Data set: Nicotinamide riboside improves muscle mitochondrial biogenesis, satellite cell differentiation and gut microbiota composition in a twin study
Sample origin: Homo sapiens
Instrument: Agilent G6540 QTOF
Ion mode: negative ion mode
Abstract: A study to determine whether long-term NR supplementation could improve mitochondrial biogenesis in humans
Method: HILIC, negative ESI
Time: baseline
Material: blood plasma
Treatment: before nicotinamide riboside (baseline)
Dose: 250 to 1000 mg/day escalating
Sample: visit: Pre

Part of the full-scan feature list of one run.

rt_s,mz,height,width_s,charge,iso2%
286,356.997,1.2e3,13,-,-
296,167.021,1.1e4,3,1,-
296,335.050,7.2e3,3,-,-
296,400.992,1.2e3,9,-,-
296,357.032,3.6e3,3,-,-
300,356.998,1.2e3,15,-,-
301,248.961,4.4e3,8,-,-
301,314.990,1.2e3,7,-,-
304,967.005,1.5e3,40,-,-
306,358.996,1.2e3,26,-,-
311,390.998,1.3e3,26,-,-
312,294.985,1.3e3,26,-,-
312,230.988,1.2e3,21,-,-
314,194.989,2.3e3,21,-,-
315,367.106,4.4e3,14,1,-
315,376.989,1.3e3,10,-,-
315,316.042,1.4e3,3,-,-
315,324.994,1.2e3,12,-,-
315,408.992,1.2e3,24,-,-
317,162.983,2.3e3,24,-,-
317,326.991,1.6e3,28,-,-
317,113.025,1.5e3,9,-,-
317,130.993,1.4e3,11,-,-
317,105.019,1.4e3,10,-,-
318,143.035,1.3e3,14,-,-
318,294.985,1.3e3,37,-,-
318,325.056,1.2e3,10,-,-
319,215.033,1.4e4,20,-,-
319,226.995,1.3e3,18,-,-
319,259.001,1.3e3,9,-,-
320,179.056,2.6e4,16,-,-
320,293.050,2.5e4,18,-,-
320,394.984,1.2e3,20,-,-
320,440.996,1.2e3,41,-,-
320,144.992,2.7e3,20,-,-
320,244.987,2.1e3,46,-,-
320,308.998,1.4e3,23,-,-
320,444.979,1.2e3,10,-,-
321,112.986,5.0e4,20,1,-
321,225.062,1.2e4,15,1,-
